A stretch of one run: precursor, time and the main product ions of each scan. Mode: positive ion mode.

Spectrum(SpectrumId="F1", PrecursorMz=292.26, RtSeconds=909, m_z=[175.9888, 219.1363, 231.9388, 237.1750, 246.2381, 250.2947, 251.1671, 256.1477, 257.3110, 274.1496, 275.2449], y=[3, 100, 6, 7, 4, 4, 4, 7, 5, 23, 7])

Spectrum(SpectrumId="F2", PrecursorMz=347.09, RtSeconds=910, m_z=[157.0194, 221.0919, 255.1268, 271.2394, 283.2003, 287.2479, 300.0760, 301.1905, 302.1562, 311.0709, 319.1211, 320.0976, 328.2415, 329.1706], y=[5, 7, 5, 5, 11, 24, 7, 12, 8, 13, 17, 8, 15, 100])

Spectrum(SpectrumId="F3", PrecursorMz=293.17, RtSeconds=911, m_z=[189.9762, 209.1148, 219.1273, 220.1672, 232.8887, 247.2000, 251.2701, 257.2065, 261.1459, 261.9686, 274.2336, 275.0036, 276.2894, 278.1988], y=[5, 8, 12, 33, 11, 19, 5, 7, 5, 5, 6, 100, 7, 6])

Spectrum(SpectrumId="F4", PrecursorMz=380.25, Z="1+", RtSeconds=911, m_z=[246.1041, 247.1156, 362.1803, 363.1333], y=[42, 100, 13, 6])

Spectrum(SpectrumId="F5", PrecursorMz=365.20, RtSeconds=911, m_z=[205.1460, 239.0966, 267.1515, 318.0957, 319.1322, 320.1124, 321.3083, 322.1713, 323.0348, 329.2391, 334.2879, 337.2118, 347.1461, 347.9940], y=[4, 3, 4, 3, 9, 4, 4, 5, 9, 12, 4, 5, 100, 15])

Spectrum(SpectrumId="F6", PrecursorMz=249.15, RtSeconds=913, m_z=[105.0713, 157.1147, 161.0273, 163.0208, 170.9959, 175.1642, 185.0171, 189.1851, 193.0380, 203.0673, 207.2177, 213.0981, 220.7928, 231.0636], y=[4, 3, 7, 3, 3, 5, 5, 23, 26, 10, 17, 10, 9, 100])

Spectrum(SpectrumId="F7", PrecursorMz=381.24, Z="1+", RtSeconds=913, m_z=[246.1392, 247.1585, 248.1049, 291.1046, 317.1330, 317.6960, 321.3210, 323.1396, 335.0536, 336.2170, 337.3921, 344.9603, 363.2091, 364.2502], y=[7, 22, 100, 4, 10, 5, 5, 9, 6, 5, 4, 19, 71, 4])

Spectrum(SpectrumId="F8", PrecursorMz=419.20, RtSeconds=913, m_z=[205.1510, 265.1615, 291.1008, 292.3413, 309.1281, 311.0343, 355.2768, 357.2155, 358.2888, 372.9612, 382.9591, 400.2122, 401.1831, 401.9179], y=[4, 4, 5, 5, 4, 3, 12, 6, 7, 14, 15, 9, 100, 4])

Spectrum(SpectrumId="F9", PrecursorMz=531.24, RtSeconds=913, m_z=[165.1370, 317.0502, 335.3249, 385.1908, 403.1862, 433.4261, 439.3990, 467.0605, 477.1833, 496.1680, 499.1312, 512.4742, 513.1894, 514.1233], y=[8, 5, 5, 5, 25, 4, 6, 7, 5, 7, 7, 8, 100, 16])

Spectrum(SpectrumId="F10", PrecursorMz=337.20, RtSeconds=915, m_z=[207.1009, 211.1069, 217.1845, 235.2001, 251.2376, 275.1064, 290.6810, 291.2107, 293.1483, 301.0365, 305.1398, 319.1787], y=[7, 6, 4, 20, 3, 3, 4, 7, 4, 14, 7, 100])

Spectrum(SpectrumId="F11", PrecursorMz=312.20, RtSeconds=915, m_z=[201.9458, 203.9947, 209.8713, 217.0701, 226.8170, 238.1168, 240.1259, 241.1450, 253.1366, 267.1866, 280.1709, 284.1646, 294.0935, 294.7755], y=[11, 16, 9, 23, 9, 8, 9, 11, 23, 46, 12, 16, 100, 61])

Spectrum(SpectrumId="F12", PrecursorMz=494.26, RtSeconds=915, m_z=[235.9445, 276.9243, 339.2049, 345.1311, 363.0093, 413.2388, 431.3828, 441.3310, 448.9769, 459.2292, 475.8448, 476.7360, 477.3412, 485.1420], y=[9, 13, 7, 17, 21, 12, 69, 32, 12, 13, 51, 100, 41, 23])

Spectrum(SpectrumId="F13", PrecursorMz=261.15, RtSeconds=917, m_z=[147.1483, 147.8693, 159.1859, 161.0786, 183.0003, 187.1734, 199.0980, 203.1166, 215.1134, 216.2484, 217.2262, 219.1882, 233.0177, 243.0500], y=[21, 4, 5, 4, 5, 12, 5, 8, 29, 17, 11, 11, 8, 100])

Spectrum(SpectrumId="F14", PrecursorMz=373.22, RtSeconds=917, m_z=[218.0497, 257.1458, 273.3267, 303.1406, 313.2331, 314.2209, 327.1961, 328.1003, 330.1336, 336.9978, 345.2506, 355.0217, 356.2097], y=[5, 4, 3, 4, 25, 14, 10, 4, 6, 3, 8, 100, 24])

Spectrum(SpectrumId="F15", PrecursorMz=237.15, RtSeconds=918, m_z=[137.0813, 148.8747, 151.0695, 165.1898, 169.0619, 177.0949, 179.0564, 180.9311, 191.0403, 192.9955, 194.9988, 205.1851, 209.0975, 219.0512], y=[6, 4, 5, 5, 4, 12, 4, 4, 31, 3, 5, 5, 3, 100])

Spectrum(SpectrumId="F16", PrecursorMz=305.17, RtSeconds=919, m_z=[150.9839, 162.9980, 189.1812, 190.9581, 207.2269, 245.1172, 249.1781, 258.9656, 260.2071, 263.2081, 269.0659, 273.3409, 277.0735, 287.0922], y=[6, 5, 7, 10, 9, 11, 9, 15, 5, 7, 10, 6, 8, 100])

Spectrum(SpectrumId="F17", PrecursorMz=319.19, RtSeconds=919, m_z=[129.9927, 173.1749, 174.9106, 200.9697, 213.2458, 217.2634, 230.9675, 255.2189, 273.0840, 283.2577, 286.9862, 289.2583, 290.9325, 301.1197], y=[3, 4, 3, 3, 13, 5, 4, 14, 19, 11, 4, 7, 11, 100])

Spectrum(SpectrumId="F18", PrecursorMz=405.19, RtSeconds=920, m_z=[125.1394, 248.9576, 265.1356, 278.3472, 278.9826, 295.2635, 323.1661, 341.2609, 351.1719, 359.2851, 361.2129, 369.1134, 387.1701, 387.9328], y=[7, 10, 7, 9, 6, 12, 9, 14, 12, 11, 10, 14, 100, 7])

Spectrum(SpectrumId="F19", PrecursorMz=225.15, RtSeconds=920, m_z=[123.9892, 140.8780, 162.8702, 165.1181, 181.0916, 183.1976, 183.9496, 193.0686, 197.0508, 207.1946], y=[5, 3, 3, 18, 4, 13, 3, 5, 11, 100])

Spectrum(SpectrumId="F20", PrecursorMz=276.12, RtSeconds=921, m_z=[148.0640, 148.8735, 150.0882, 176.0282, 202.2549, 206.2355, 230.1181, 231.9996, 233.9554, 241.1446, 258.0000, 259.2737, 261.2576, 266.7381], y=[10, 5, 10, 3, 6, 6, 19, 7, 22, 15, 100, 11, 14, 7])

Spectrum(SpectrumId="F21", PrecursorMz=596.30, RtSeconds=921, m_z=[280.0385, 417.1592, 484.2423, 497.1596, 515.1208, 532.0891, 541.7246, 546.3141, 559.2901, 559.9385, 561.1630, 577.4315, 578.1741, 579.0192], y=[7, 7, 11, 8, 24, 10, 9, 8, 6, 23, 63, 15, 33, 100])

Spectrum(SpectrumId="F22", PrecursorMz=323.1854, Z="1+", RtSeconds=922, m_z=[219.0777, 240.9664, 245.0813, 259.1826, 260.7473, 263.0841, 266.9282, 277.1040, 287.1012, 292.1184, 295.3588, 305.0772, 306.1857, 323.1835], y=[3, 3, 4, 6, 5, 24, 7, 10, 7, 6, 12, 100, 15, 6])

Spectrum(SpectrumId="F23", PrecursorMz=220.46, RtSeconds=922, m_z=[152.8664, 159.1425, 161.0594, 174.0869, 175.1644, 178.1170, 179.0649, 180.2127, 185.0764, 189.9305, 199.8441, 202.0630, 203.0787], y=[6, 9, 13, 6, 13, 10, 5, 4, 9, 8, 16, 98, 100])

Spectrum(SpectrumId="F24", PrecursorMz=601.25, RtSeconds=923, m_z=[217.1984, 305.1344, 369.1011, 382.0935, 385.1583, 428.9160, 433.3017, 446.3185, 465.2263, 473.2568, 538.1635, 539.4137, 583.2438, 584.0967], y=[18, 14, 13, 12, 12, 15, 15, 17, 19, 50, 14, 24, 100, 17])

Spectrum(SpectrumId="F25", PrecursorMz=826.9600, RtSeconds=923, m_z=[420.9485, 440.0829, 444.6566, 520.2941, 644.6635, 726.1671, 754.3199, 770.0552, 772.9445, 778.6898, 782.3792, 806.3693, 808.4478, 809.2571], y=[9, 30, 32, 11, 34, 10, 11, 34, 14, 8, 26, 13, 100, 21])

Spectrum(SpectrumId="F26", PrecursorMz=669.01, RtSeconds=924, m_z=[430.6929, 452.3744, 501.0215, 503.1651, 519.8117, 588.4959, 601.4481, 604.3265, 612.0167, 622.4897, 627.8707, 650.1266, 651.0085, 652.1405], y=[11, 32, 20, 14, 23, 15, 11, 21, 30, 19, 19, 100, 85, 52])

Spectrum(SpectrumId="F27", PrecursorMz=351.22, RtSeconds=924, m_z=[162.8900, 205.1350, 206.7656, 223.0739, 237.1538, 275.0918, 293.0088, 305.0184, 315.1284, 333.1279, 333.9637], y=[3, 14, 3, 5, 3, 6, 5, 19, 21, 100, 17])

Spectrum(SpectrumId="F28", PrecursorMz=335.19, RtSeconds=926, m_z=[149.1339, 199.1804, 239.2472, 244.9853, 256.8653, 273.1557, 281.1691, 289.3040, 299.2710, 302.1603, 305.3370, 307.1317, 317.0445, 317.9439], y=[4, 6, 12, 4, 5, 4, 16, 13, 26, 7, 4, 4, 100, 7])

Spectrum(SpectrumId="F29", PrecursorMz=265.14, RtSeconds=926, m_z=[149.0505, 153.1801, 187.0562, 190.9741, 201.1640, 205.1150, 219.0716, 221.0547, 237.0545, 247.0414, 250.1266], y=[4, 4, 6, 3, 4, 4, 16, 5, 7, 100, 5])

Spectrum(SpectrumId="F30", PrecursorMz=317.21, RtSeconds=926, m_z=[227.2586, 239.2112, 243.1947, 253.1435, 255.1420, 271.0428, 273.2864, 281.0418, 289.0776, 299.0664], y=[3, 3, 4, 3, 5, 12, 11, 13, 14, 100])

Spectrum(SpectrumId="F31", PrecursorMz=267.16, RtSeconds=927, m_z=[132.9220, 153.1624, 205.1478, 207.1178, 219.1947, 221.1026, 231.1589, 234.2660, 239.0660, 249.0835, 250.0723], y=[4, 4, 5, 5, 6, 18, 13, 3, 3, 100, 3])

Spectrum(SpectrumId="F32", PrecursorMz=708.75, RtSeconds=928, m_z=[208.0306, 333.1987, 429.1505, 464.2952, 572.7875, 629.2557, 647.1846, 648.2266, 651.4249, 655.2462, 665.4039, 689.8673, 690.4031, 691.2082], y=[16, 9, 54, 40, 23, 15, 61, 27, 32, 14, 18, 12, 89, 100])

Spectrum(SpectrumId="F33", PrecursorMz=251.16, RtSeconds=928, m_z=[145.1504, 152.9368, 154.9704, 161.1437, 173.0609, 189.0860, 191.1060, 193.0975, 195.1537, 201.1222, 205.0983, 209.2651, 223.1858, 233.2329], y=[4, 5, 5, 5, 7, 7, 11, 10, 7, 9, 10, 7, 5, 100])

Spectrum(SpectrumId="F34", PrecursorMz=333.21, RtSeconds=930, m_z=[213.0561, 223.1487, 241.1791, 247.1760, 269.1058, 273.2785, 279.2395, 287.2527, 291.3020, 297.1445, 315.1369, 316.0586], y=[3, 5, 6, 3, 5, 8, 4, 15, 4, 12, 100, 9])

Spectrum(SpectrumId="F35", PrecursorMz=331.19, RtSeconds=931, m_z=[179.1191, 191.1983, 201.2085, 229.1879, 231.2824, 271.2753, 285.2003, 286.0134, 287.1678, 295.1244, 308.8297, 313.1050, 314.0060, 315.1911], y=[5, 4, 4, 6, 5, 6, 8, 4, 5, 18, 4, 100, 14, 5])

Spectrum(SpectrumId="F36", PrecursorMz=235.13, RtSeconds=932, m_z=[173.0844, 175.0642, 177.0156, 179.0676, 189.1254, 192.9933, 217.0911], y=[4, 12, 100, 8, 8, 11, 41])

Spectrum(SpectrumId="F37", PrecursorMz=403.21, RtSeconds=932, m_z=[245.1170, 281.0815, 283.3405, 321.3459, 331.1642, 332.9881, 341.0171, 357.2350, 359.0936, 366.7675, 367.3295, 375.2220, 382.8128, 385.0226], y=[7, 5, 4, 7, 5, 6, 14, 13, 6, 7, 13, 5, 4, 100])

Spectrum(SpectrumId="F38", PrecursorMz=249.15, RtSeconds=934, m_z=[121.1201, 135.0224, 159.1066, 177.0027, 185.2090, 187.0781, 188.9556, 193.0664, 203.2167, 204.0028, 206.9453, 213.2206, 220.9962, 231.0254], y=[4, 5, 4, 5, 6, 3, 6, 31, 22, 5, 7, 5, 15, 100])

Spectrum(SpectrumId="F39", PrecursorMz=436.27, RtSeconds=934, m_z=[337.1605, 347.1754, 349.1769, 363.0524, 368.1801, 373.1131, 390.2649, 391.1286, 393.0330, 400.0800, 401.2134, 408.3518, 418.1202, 418.9698], y=[5, 100, 6, 12, 5, 18, 7, 15, 6, 5, 4, 5, 30, 57])

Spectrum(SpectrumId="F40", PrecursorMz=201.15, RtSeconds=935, m_z=[93.1120, 113.8972, 132.9796, 134.9294, 145.0292, 146.1672, 159.0748, 164.9557, 168.1821, 173.1977, 183.1414], y=[4, 4, 4, 6, 4, 3, 18, 4, 7, 35, 100])

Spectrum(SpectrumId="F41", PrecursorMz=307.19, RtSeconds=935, m_z=[229.1797, 233.0861, 235.1052, 236.9452, 243.1620, 247.2771, 260.1953, 261.0349, 264.1978, 271.2559, 279.0814, 286.9830, 289.1228, 290.0724], y=[11, 8, 8, 11, 7, 14, 13, 9, 5, 10, 7, 6, 100, 18])

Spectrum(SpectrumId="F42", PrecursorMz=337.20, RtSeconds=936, m_z=[168.1598, 191.0853, 235.0346, 263.0660, 275.1736, 282.9288, 289.1217, 291.1326, 292.0057, 292.9362, 301.1754, 302.2981, 319.1482, 320.0710], y=[4, 10, 36, 5, 4, 4, 4, 7, 3, 5, 21, 3, 100, 6])

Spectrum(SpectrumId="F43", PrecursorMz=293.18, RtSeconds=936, m_z=[215.2146, 219.0915, 220.0893, 233.0467, 247.1736, 248.1149, 250.7498, 257.1754, 275.1602, 276.3046], y=[6, 10, 15, 11, 15, 5, 5, 9, 100, 9])

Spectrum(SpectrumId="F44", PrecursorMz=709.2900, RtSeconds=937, m_z=[227.8658, 347.1261, 465.2043, 622.8773, 632.1816, 642.6498, 660.2378, 662.9572, 669.2343, 672.8354, 673.4152, 677.6338, 691.1723, 692.2426], y=[11, 21, 7, 6, 12, 10, 18, 7, 26, 6, 20, 34, 100, 10])

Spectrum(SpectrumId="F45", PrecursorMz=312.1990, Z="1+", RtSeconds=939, m_z=[171.1154, 183.1001, 186.0893, 199.0239, 204.1518, 212.1249, 232.0308, 251.9078, 267.2226, 276.1146, 291.2156, 294.0024, 295.1036, 297.1954], y=[5, 7, 4, 16, 5, 5, 9, 19, 15, 9, 8, 100, 16, 6])

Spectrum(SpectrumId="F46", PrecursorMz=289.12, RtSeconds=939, m_z=[187.0762, 199.1045, 201.0957, 204.2492, 229.2840, 230.8114, 242.8736, 244.1342, 245.2439, 247.1500, 253.1583, 261.2860, 271.1269, 274.0265], y=[4, 4, 7, 3, 4, 4, 8, 4, 4, 4, 9, 19, 100, 6])

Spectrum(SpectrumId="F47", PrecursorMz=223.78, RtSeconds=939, m_z=[135.0994, 162.9697, 164.9124, 166.1173, 176.0767, 177.1132, 178.0325, 181.0340, 187.2372, 195.1430, 196.2469, 205.0577, 206.0688, 207.2256], y=[14, 16, 11, 9, 7, 26, 7, 8, 7, 8, 8, 100, 35, 11])

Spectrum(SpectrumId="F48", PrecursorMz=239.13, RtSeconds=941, m_z=[138.9094, 147.0026, 156.9072, 163.0576, 179.0545, 180.9044, 192.9915, 197.1503, 203.1647, 220.9551, 221.9128, 224.1902], y=[3, 4, 5, 100, 42, 7, 3, 5, 5, 83, 4, 6])

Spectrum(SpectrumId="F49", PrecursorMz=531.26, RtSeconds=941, m_z=[359.2112, 384.8499, 403.1606, 404.0833, 425.2256, 429.3224, 433.3127, 468.9207, 485.1206, 486.3371, 488.3046, 495.2732, 496.1018, 513.0806], y=[7, 5, 19, 7, 7, 5, 6, 9, 9, 9, 11, 25, 7, 100])

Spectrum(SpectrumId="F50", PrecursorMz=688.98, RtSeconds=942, m_z=[416.2072, 437.1605, 527.0029, 584.5176, 588.2241, 627.0893, 634.1699, 635.1583, 642.8389, 651.9968, 652.8209, 662.2407, 670.2845, 671.1242], y=[9, 25, 16, 15, 15, 11, 12, 32, 20, 18, 43, 14, 100, 24])

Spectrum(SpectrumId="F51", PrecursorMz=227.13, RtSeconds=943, m_z=[84.0323, 90.9862, 130.9813, 142.9468, 159.0371, 167.0033, 168.2133, 168.9324, 171.0337, 184.9827, 195.0014, 204.9776, 209.1022, 215.2379], y=[5, 11, 7, 6, 19, 11, 9, 5, 5, 19, 5, 7, 100, 10])

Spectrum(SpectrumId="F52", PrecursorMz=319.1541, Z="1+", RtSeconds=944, m_z=[215.0973, 221.2604, 237.0789, 245.2704, 255.1181, 263.0272, 265.2285, 273.2269, 275.1208, 283.1100, 301.1298], y=[3, 7, 3, 4, 15, 6, 4, 16, 6, 15, 100])

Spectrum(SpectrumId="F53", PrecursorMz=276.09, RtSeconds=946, m_z=[160.1922, 195.0006, 197.2040, 212.2585, 214.0487, 217.2034, 218.1191, 226.0009, 229.9558, 232.1066, 233.9314, 244.0262, 258.0010, 259.2108], y=[7, 10, 31, 17, 9, 14, 15, 16, 36, 14, 44, 86, 100, 11])

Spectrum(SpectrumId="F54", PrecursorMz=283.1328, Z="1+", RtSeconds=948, m_z=[183.0576, 195.0800, 200.9308, 221.2046, 223.1247, 237.1133, 239.0628, 247.1253, 255.1338, 264.1934, 265.0982, 266.2419], y=[4, 7, 4, 5, 11, 41, 7, 12, 72, 5, 100, 4])

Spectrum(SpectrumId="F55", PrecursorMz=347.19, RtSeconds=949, m_z=[219.1731, 229.0898, 245.1448, 253.2053, 285.3484, 287.2224, 289.2075, 293.0003, 301.1558, 303.1663, 311.0964, 319.0074, 328.0872, 329.1201], y=[4, 5, 7, 5, 4, 5, 4, 4, 27, 14, 21, 9, 5, 100])

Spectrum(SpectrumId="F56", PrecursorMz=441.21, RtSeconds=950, m_z=[241.1901, 267.2307, 269.3201, 295.1063, 296.3386, 353.2040, 383.2303, 395.2774, 396.1140, 405.1415, 409.3462, 422.3121, 423.2218, 424.3009], y=[43, 9, 16, 94, 18, 9, 10, 39, 9, 23, 14, 13, 100, 17])

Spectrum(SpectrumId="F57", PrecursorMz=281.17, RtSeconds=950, m_z=[159.1690, 193.1322, 203.2277, 217.2511, 218.9667, 220.8910, 225.1729, 235.2051, 239.1599, 245.0916, 249.0834, 251.2840, 253.1593, 263.1803], y=[6, 6, 4, 8, 5, 3, 4, 12, 10, 17, 7, 3, 7, 100])

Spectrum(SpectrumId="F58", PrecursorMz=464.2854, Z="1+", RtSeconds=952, m_z=[201.1423, 273.0368, 277.2459, 382.7009, 401.1669, 417.7933, 419.1219, 429.2183, 434.5008, 445.2980, 446.0584, 447.0901, 447.7364, 454.9869], y=[9, 9, 5, 4, 100, 4, 18, 4, 4, 21, 26, 25, 4, 4])

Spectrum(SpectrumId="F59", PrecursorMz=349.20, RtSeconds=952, m_z=[151.0320, 218.9147, 271.1718, 285.3154, 293.1256, 303.1828, 304.1334, 305.2458, 313.1886, 314.1185, 322.0758, 331.1443, 332.1474], y=[7, 4, 13, 9, 3, 18, 6, 7, 11, 4, 5, 100, 4])

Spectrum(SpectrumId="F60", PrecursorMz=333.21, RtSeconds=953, m_z=[145.0491, 194.9655, 198.8711, 205.2628, 229.1079, 250.9074, 269.1465, 272.8996, 275.1965, 287.1297, 291.2427, 297.2813, 306.2169, 315.2384], y=[5, 5, 6, 5, 9, 5, 8, 8, 12, 9, 6, 33, 5, 100])

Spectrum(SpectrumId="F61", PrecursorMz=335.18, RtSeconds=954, m_z=[199.1812, 221.1387, 233.1265, 253.1320, 257.1965, 271.0137, 281.3189, 287.2940, 289.0000, 291.3073, 299.0726, 307.1445, 316.0566, 317.0364], y=[7, 4, 5, 4, 6, 6, 10, 4, 10, 5, 20, 7, 5, 100])

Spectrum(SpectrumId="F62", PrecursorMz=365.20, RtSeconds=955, m_z=[169.0587, 232.0598, 247.1580, 277.1902, 283.1735, 301.3349, 305.1966, 307.1885, 319.2284, 321.0037, 328.9876, 346.1796, 347.1124, 348.0232], y=[4, 3, 4, 7, 3, 6, 12, 5, 16, 4, 16, 12, 100, 11])

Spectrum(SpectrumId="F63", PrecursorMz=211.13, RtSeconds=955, m_z=[98.0072, 109.9202, 114.9905, 133.1760, 146.9280, 151.0490, 158.1156, 165.0887, 175.1465, 192.9858, 194.1487, 196.1414], y=[3, 3, 5, 6, 5, 8, 9, 12, 29, 100, 12, 10])

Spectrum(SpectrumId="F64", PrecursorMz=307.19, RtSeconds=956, m_z=[180.0550, 210.8520, 221.2202, 222.8644, 243.1504, 247.0907, 251.0856, 253.2203, 261.0172, 263.2803, 271.3308, 278.8669, 289.0706, 290.0413], y=[10, 5, 6, 5, 8, 11, 12, 5, 23, 6, 11, 12, 100, 18])

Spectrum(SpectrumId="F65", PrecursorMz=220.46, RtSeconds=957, m_z=[137.0583, 144.0319, 160.1426, 162.1926, 163.1653, 178.1979, 192.1940, 193.2033, 201.9951, 203.1590, 204.1526, 205.2106], y=[3, 5, 20, 28, 9, 7, 4, 18, 58, 100, 15, 4])

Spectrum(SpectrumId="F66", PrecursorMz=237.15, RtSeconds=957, m_z=[117.1351, 145.0937, 165.1774, 175.1028, 178.1846, 181.0663, 190.1614, 191.1764, 193.9784, 195.0261, 201.2228, 205.8621, 219.1261, 222.1747], y=[3, 4, 5, 4, 4, 9, 3, 16, 4, 5, 5, 3, 100, 9])

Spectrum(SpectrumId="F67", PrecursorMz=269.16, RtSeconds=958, m_z=[125.1055, 175.0728, 182.9635, 201.0757, 209.1356, 211.0849, 219.1100, 222.8616, 225.0141, 227.1369, 233.2265, 237.1542, 241.1613, 251.0459], y=[5, 8, 4, 24, 4, 10, 6, 5, 12, 10, 6, 5, 5, 100])

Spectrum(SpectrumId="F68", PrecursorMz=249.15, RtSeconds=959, m_z=[148.9935, 185.1590, 187.0170, 193.1604, 199.1507, 203.1062, 205.2303, 206.8431, 220.9466, 231.1761, 234.1777], y=[4, 6, 3, 11, 4, 8, 3, 4, 11, 100, 7])

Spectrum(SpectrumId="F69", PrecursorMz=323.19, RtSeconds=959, m_z=[215.1137, 231.2011, 235.1776, 249.2032, 250.2226, 268.1490, 269.1483, 277.1808, 287.1855, 305.0708], y=[3, 3, 4, 7, 4, 8, 3, 16, 27, 100])

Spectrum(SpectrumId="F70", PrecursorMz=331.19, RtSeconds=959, m_z=[122.9574, 163.1393, 215.1661, 221.0197, 257.0948, 266.9278, 271.0850, 273.2468, 285.0699, 295.0956, 299.1355, 303.1800, 313.1086, 314.0685], y=[5, 6, 5, 5, 8, 4, 8, 5, 19, 25, 4, 6, 100, 4])

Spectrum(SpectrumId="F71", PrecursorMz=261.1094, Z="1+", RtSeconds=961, m_z=[171.1515, 187.0799, 187.8945, 199.1394, 201.1279, 203.1280, 205.1373, 215.0884, 218.2118, 219.0365, 225.0991, 233.0999, 242.2301, 243.0745], y=[11, 19, 7, 7, 9, 11, 11, 18, 8, 11, 24, 20, 10, 100])

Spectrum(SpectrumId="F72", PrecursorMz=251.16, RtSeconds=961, m_z=[123.0837, 128.9204, 155.0699, 161.0851, 179.0674, 187.0804, 190.9361, 195.0989, 201.1021, 203.1242, 205.1521, 206.1450, 223.1494, 233.1699], y=[19, 8, 4, 5, 4, 7, 5, 4, 9, 4, 28, 5, 11, 100])

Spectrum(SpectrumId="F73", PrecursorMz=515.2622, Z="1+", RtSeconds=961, m_z=[224.9503, 299.8734, 325.1516, 330.9053, 331.4070, 333.0743, 359.2581, 377.2868, 387.2018, 451.4409, 452.1202, 459.0980, 469.0936, 497.2859], y=[5, 10, 5, 11, 7, 5, 11, 6, 11, 16, 6, 7, 7, 100])

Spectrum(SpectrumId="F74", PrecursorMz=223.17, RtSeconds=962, m_z=[135.0852, 139.0303, 163.1046, 177.0564, 187.1324, 194.9826, 205.0629], y=[4, 4, 36, 20, 11, 8, 100])

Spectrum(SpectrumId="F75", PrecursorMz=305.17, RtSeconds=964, m_z=[141.1394, 203.1542, 217.1423, 219.2537, 231.1922, 241.0715, 245.2370, 246.8715, 259.1172, 260.0045, 261.2883, 269.2179, 277.0969, 287.0478], y=[6, 4, 9, 8, 7, 23, 17, 12, 14, 5, 5, 15, 10, 100])

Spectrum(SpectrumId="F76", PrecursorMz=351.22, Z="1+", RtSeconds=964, m_z=[204.9480, 231.2793, 255.1158, 265.0733, 289.2064, 291.0870, 293.1187, 297.1864, 305.2940, 307.1647, 315.1172, 323.1782, 333.0944, 334.1496], y=[5, 4, 6, 6, 7, 4, 6, 6, 11, 10, 19, 7, 100, 10])

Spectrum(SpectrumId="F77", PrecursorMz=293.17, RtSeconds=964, m_z=[174.9030, 205.1081, 219.0656, 220.2040, 229.1287, 233.0439, 235.1847, 247.1116, 248.1427, 251.2408, 257.1894, 265.1603, 275.1362, 276.1574], y=[5, 10, 6, 21, 12, 14, 7, 12, 13, 10, 7, 10, 100, 5])

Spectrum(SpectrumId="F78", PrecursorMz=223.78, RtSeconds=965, m_z=[98.0427, 135.1768, 138.9884, 149.1077, 153.1277, 163.0474, 164.9299, 167.0878, 177.0753, 181.1988, 191.2170, 195.0884, 205.0822, 206.1214], y=[3, 5, 10, 14, 4, 17, 28, 10, 6, 7, 4, 8, 100, 19])

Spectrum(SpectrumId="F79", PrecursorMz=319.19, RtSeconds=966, m_z=[193.1931, 229.1437, 234.2311, 235.1975, 238.2722, 245.2400, 255.2151, 261.2111, 273.2031, 274.0189, 282.9718, 287.0519, 291.2173, 301.1486], y=[6, 4, 5, 9, 4, 7, 8, 10, 8, 5, 5, 4, 6, 100])

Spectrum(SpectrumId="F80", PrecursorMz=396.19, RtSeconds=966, m_z=[135.0482, 332.0533, 333.0204, 334.0921, 348.0528, 351.1341, 352.4014, 354.0047, 361.3109, 366.2574, 378.1219, 378.8935, 379.3946, 387.3072], y=[7, 11, 13, 8, 16, 52, 11, 100, 8, 15, 32, 53, 22, 9])

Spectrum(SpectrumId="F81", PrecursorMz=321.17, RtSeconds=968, m_z=[205.1538, 218.2242, 229.1629, 242.9358, 256.9927, 260.9873, 263.1261, 275.0531, 275.9443, 285.1761, 293.1862, 303.1294, 304.0299, 321.1667], y=[5, 7, 8, 7, 7, 25, 9, 13, 5, 19, 5, 100, 9, 13])

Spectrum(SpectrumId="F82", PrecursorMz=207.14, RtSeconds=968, m_z=[89.0343, 123.1411, 125.0766, 148.1150, 151.1034, 165.0982, 166.0733, 174.2052, 179.0816, 189.0831, 190.1901, 193.0275], y=[5, 12, 9, 4, 30, 71, 10, 3, 15, 100, 11, 5])

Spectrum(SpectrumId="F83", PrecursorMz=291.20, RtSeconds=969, m_z=[148.9976, 151.8942, 172.9859, 188.1552, 199.2277, 229.1329, 231.0736, 245.1016, 246.1397, 249.2428, 255.1269, 263.0488, 273.0257, 277.0857], y=[4, 4, 4, 5, 4, 6, 8, 25, 5, 8, 18, 9, 100, 4])

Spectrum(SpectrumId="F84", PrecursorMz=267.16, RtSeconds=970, m_z=[139.0386, 153.0602, 165.1329, 169.1550, 205.0565, 207.1903, 211.0702, 217.1312, 219.2045, 221.0289, 231.1912, 249.0529, 250.1877], y=[5, 4, 4, 3, 4, 10, 3, 4, 5, 14, 13, 100, 8])

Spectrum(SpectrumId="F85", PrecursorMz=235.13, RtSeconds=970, m_z=[99.1074, 147.1232, 149.1126, 165.0035, 175.1771, 177.0474, 178.9879, 189.1408, 191.1811, 193.0217, 199.1038, 206.9724, 217.0293, 219.9646], y=[6, 19, 22, 5, 21, 8, 39, 19, 4, 14, 15, 8, 100, 6])

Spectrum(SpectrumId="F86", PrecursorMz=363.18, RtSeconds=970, m_z=[180.0657, 216.9966, 230.2127, 241.2168, 283.9420, 299.2331, 301.0818, 303.2075, 316.7343, 317.2789, 327.1755, 335.0003, 344.1655, 345.1261], y=[5, 6, 7, 4, 6, 12, 7, 4, 7, 7, 8, 7, 8, 100])

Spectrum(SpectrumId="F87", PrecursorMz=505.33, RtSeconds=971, m_z=[280.9802, 318.8385, 345.1456, 347.2715, 377.0731, 422.7827, 442.3422, 447.2029, 448.3749, 460.8793, 462.2331, 469.1263, 487.0186, 487.6784], y=[15, 13, 11, 12, 20, 14, 14, 19, 17, 13, 20, 20, 100, 28])

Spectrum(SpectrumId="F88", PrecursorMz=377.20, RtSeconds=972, m_z=[122.1617, 195.1273, 248.8802, 250.0814, 295.1312, 306.3761, 312.2205, 313.1330, 323.1474, 331.1613, 341.2105, 358.1718, 359.1658, 360.1749], y=[5, 6, 7, 8, 7, 5, 85, 71, 8, 15, 11, 12, 100, 6])

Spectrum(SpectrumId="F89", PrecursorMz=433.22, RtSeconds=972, m_z=[137.1633, 355.1227, 371.3891, 373.2360, 376.2806, 387.0098, 387.9970, 390.0802, 397.1878, 405.3401, 412.4841, 415.1888, 416.2287, 423.9807], y=[6, 8, 8, 7, 6, 15, 20, 6, 16, 6, 8, 100, 6, 7])

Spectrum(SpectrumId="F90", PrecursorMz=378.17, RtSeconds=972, m_z=[250.1300, 259.1878, 312.2480, 313.1588, 314.1033, 315.3796, 317.1964, 317.9728, 333.1539, 341.1516, 342.3509, 359.1926, 360.1044, 361.0220], y=[4, 6, 19, 23, 100, 5, 5, 8, 28, 5, 6, 14, 43, 15])

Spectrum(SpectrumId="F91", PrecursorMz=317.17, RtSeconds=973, m_z=[137.1374, 215.1769, 217.2621, 229.2366, 257.3253, 266.9680, 271.1723, 272.1283, 273.1464, 280.9198, 285.1038, 289.2406, 299.1495, 301.9766], y=[8, 9, 7, 15, 8, 9, 12, 10, 8, 27, 5, 5, 100, 15])

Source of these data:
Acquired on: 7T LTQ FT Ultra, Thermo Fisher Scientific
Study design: Dissolved organic matter in reef seawater was profiled to test how sponge metabolism changes its composition. Seawater entering (inhalant) and exiting (exhalent) two Caribbean sponge species was compared with off reef seawater.
Method: reverse phase LC, positive ESI, FT-ICR
Run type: pooled QC
Title: MetaboLights MTBLS281 - GNPS Sponge exhalent seawater contains a unique chemical profile of dissolved organic matter
Keywords: Coral reef sea water
MassIVE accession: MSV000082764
